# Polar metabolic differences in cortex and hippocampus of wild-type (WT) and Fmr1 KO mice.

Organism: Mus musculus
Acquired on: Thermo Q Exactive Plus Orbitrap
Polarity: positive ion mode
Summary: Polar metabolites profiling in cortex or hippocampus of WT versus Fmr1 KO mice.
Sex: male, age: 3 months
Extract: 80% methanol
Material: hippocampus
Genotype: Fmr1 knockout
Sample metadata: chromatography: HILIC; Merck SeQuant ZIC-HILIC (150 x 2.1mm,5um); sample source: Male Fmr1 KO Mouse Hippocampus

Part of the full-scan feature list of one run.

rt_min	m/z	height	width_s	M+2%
2.01	316.248	2.6e5	10	-
2.01	526.258	2.1e5	9	-
2.01	327.201	2.0e5	7	-
2.01	245.186	1.9e5	7	-
2.01	313.176	1.7e5	26	-
2.01	536.576	5.3e4	7	-
2.04	73.026	5.2e5	6	-
2.04	283.175	4.6e5	7	-
2.04	300.202	3.4e5	7	-
2.04	287.141	3.1e5	7	-
2.04	264.268	2.8e5	35	-
2.04	231.078	2.5e5	7	-
2.04	197.044	2.5e5	10	-
2.04	230.175	2.3e5	6	-
2.04	214.071	1.7e5	7	-
2.04	251.200	1.6e5	9	-
2.04	232.082	1.4e5	7	-
2.04	184.170	1.4e5	7	-
2.04	660.242	1.4e5	7	-
2.04	73.137	1.2e5	7	-
2.04	415.232	1.2e5	6	-
2.04	229.191	1.2e5	6	-
2.04	215.128	1.0e5	14	-
2.04	150.055	9.5e4	13	-
2.04	187.144	9.3e4	23	-
2.04	380.255	9.0e4	7	-
2.04	151.075	8.8e4	20	-
2.04	83.050	8.4e4	43	-
2.04	225.112	7.6e4	10	-
2.04	72.045	7.6e4	49	-
2.04	181.086	6.8e4	23	-
2.06	144.066	5.2e5	7	-
2.06	245.138	5.1e5	7	-
2.06	227.128	4.5e5	7	-
2.06	120.081	4.0e5	12	-
2.06	209.138	3.8e5	7	-
2.06	316.103	3.8e5	9	-
2.06	583.198	3.6e5	9	-
2.06	231.170	3.5e5	7	-
2.06	275.142	3.3e5	4	-
